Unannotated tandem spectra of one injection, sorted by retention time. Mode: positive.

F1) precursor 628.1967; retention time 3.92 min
large (over 10%) | 223.063 / 266.997 / 281.052 / 341.017 / 355.070 / 371.101 / 429.089 / 445.119 / 628.193
small (up to 10%) | 73.047 / 149.045 / 207.031 / 241.072 / 297.083 / 389.108 / 593.149 / 611.163 / 611.186 / 611.310

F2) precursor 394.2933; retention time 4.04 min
large (over 10%) | 149.022 / 150.027 / 151.028 / 152.031 / 169.039 / 281.164 / 282.168 / 394.293
small (up to 10%) | 57.072 / 71.086 / 72.089 / 113.132 / 114.134 / 122.035 / 123.030 / 167.036 / 168.037 / 170.042 / 262.151 / 263.163 / 264.155 / 280.167

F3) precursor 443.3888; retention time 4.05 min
large (over 10%) | 95.093 / 121.100 / 123.119 / 137.131 / 175.143 / 189.158 / 269.235 / 323.229 / 402.282 / 407.362 / 425.380 / 443.392
small (up to 10%) | 109.098 / 127.118 / 131.086 / 149.136 / 159.114 / 161.131 / 177.160 / 203.182 / 217.193 / 231.217

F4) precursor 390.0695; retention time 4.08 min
large (over 10%) | 130.057 / 149.023 / 167.034 / 261.148 / 279.160 / 355.253 / 355.282 / 373.326
small (up to 10%) | 57.073 / 71.088 / 111.042 / 113.132 / 129.055 / 311.287 / 311.309 / 327.862 / 355.296 / 372.313 / 373.194 / 373.229 / 373.253 / 373.306

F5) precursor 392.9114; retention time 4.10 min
large (over 10%) | 149.023 / 150.026 / 151.028 / 167.033
small (up to 10%) | 57.072 / 71.087 / 72.090 / 113.133 / 114.135 / 121.028 / 122.031 / 168.037 / 169.038 / 262.153 / 279.159 / 280.162 / 281.166

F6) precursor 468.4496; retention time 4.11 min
large (over 10%) | 313.321 / 468.452
small (up to 10%) | 133.087 / 142.157 / 149.020 / 172.170 / 184.167 / 227.179 / 283.174 / 312.329 / 315.199 / 339.299 / 392.286 / 427.346 / 433.404 / 451.321 / 451.358 / 451.400

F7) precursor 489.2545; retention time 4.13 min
large (over 10%) | 204.981 / 317.106 / 377.126 / 489.255
small (up to 10%) | 58.070 / 59.062 / 99.092 / 160.989 / 169.088 / 222.987 / 273.117 / 291.122 / 295.202 / 335.116 / 335.128 / 377.155 / 429.024 / 429.252 / 431.399 / 454.362 / 472.287 / 472.374

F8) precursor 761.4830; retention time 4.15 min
large (over 10%) | 219.174 / 761.485
small (up to 10%) | 179.106 / 184.073 / 185.076 / 203.144 / 602.486 / 632.333 / 688.393 / 743.527 / 744.458

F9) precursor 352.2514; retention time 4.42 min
large (over 10%) | 74.098 / 279.109
small (up to 10%) | 59.064 / 251.098 / 270.276 / 335.291

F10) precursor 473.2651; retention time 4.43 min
large (over 10%) | 59.062 / 102.127 / 301.147 / 357.145 / 413.265 / 413.286 / 437.336 / 456.383
small (up to 10%) | 59.071 / 83.065 / 153.094 / 231.009 / 360.323

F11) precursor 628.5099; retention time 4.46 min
large (over 10%) | 485.348 / 611.487 / 628.512
small (up to 10%) | 133.098 / 165.094 / 177.115 / 209.120 / 255.149 / 281.053 / 291.231 / 315.178 / 350.342 / 355.062 / 355.077 / 359.207 / 371.096 / 415.236 / 429.092 / 453.368 / 481.390 / 593.431 / 611.435

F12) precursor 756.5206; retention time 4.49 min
large (over 10%) | 615.499 / 756.527
small (up to 10%) | 141.162 / 184.071 / 221.138 / 275.164 / 309.243 / 311.262 / 361.277 / 366.151 / 418.950 / 419.315 / 573.429 / 573.449 / 597.493 / 652.245 / 696.496 / 697.474 / 720.475 / 738.502 / 738.539 / 739.409

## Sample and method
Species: Homo sapiens
Dose: 200 uM
Method: positive mode QTOF
Strain: HuH-7_Lok
Medium: delipidated serum DMEM
Time: 24 hours
Treatment: BSA-oleic acid
Genotype: TM6SF2 wild type overexpression
Material: cells
Study: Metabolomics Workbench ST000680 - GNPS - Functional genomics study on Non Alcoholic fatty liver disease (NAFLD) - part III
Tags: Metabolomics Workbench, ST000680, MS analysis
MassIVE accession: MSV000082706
